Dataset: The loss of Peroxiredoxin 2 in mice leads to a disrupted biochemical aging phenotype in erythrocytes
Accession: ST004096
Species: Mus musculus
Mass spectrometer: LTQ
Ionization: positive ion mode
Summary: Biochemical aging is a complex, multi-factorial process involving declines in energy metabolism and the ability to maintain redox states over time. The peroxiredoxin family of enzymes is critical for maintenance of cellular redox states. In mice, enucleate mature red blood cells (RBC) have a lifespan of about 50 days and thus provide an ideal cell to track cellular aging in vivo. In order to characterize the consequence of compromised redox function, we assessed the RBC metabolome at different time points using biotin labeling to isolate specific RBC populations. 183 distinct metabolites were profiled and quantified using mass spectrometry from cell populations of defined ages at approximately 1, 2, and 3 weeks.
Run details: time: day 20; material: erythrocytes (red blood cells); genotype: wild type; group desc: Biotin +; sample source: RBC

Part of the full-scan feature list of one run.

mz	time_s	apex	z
408.4	375	4.8e4	-
864.2	375	4.0e4	-
484.4	375	3.7e4	-
437.9	375	3.7e4	-
533.2	375	3.6e4	-
900.6	375	3.3e4	-
664.6	375	3.1e4	-
254.1	375	3.0e4	-
662.4	375	2.8e4	-
756.4	375	2.8e4	-
816.3	375	2.8e4	-
336.3	375	2.7e4	-
313.4	375	2.5e4	-
332.2	375	2.4e4	-
535.4	375	2.3e4	-
428.8	375	2.3e4	-
721.2	375	2.0e4	-
500.1	375	1.7e4	-
519.2	376	7.2e4	1
780.4	376	4.8e4	1
294.0	376	4.1e4	-
320.3	376	3.7e4	-
318.7	376	3.5e4	-
193.0	376	3.4e4	-
384.2	376	3.3e4	-
323.2	376	3.1e4	-
508.1	376	2.9e4	-
536.2	376	2.7e4	-
300.9	376	2.6e4	-
288.1	376	2.5e4	-
874.0	376	2.2e4	-
921.3	376	1.8e4	-
266.0	376	1.7e4	-
685.1	376	1.7e4	-
499.2	376	1.6e4	-
843.3	376	1.3e4	-
621.6	376	1.2e4	-
558.3	376	1.2e4	-
234.1	376	8.9e4	-
831.7	376	6.5e4	-
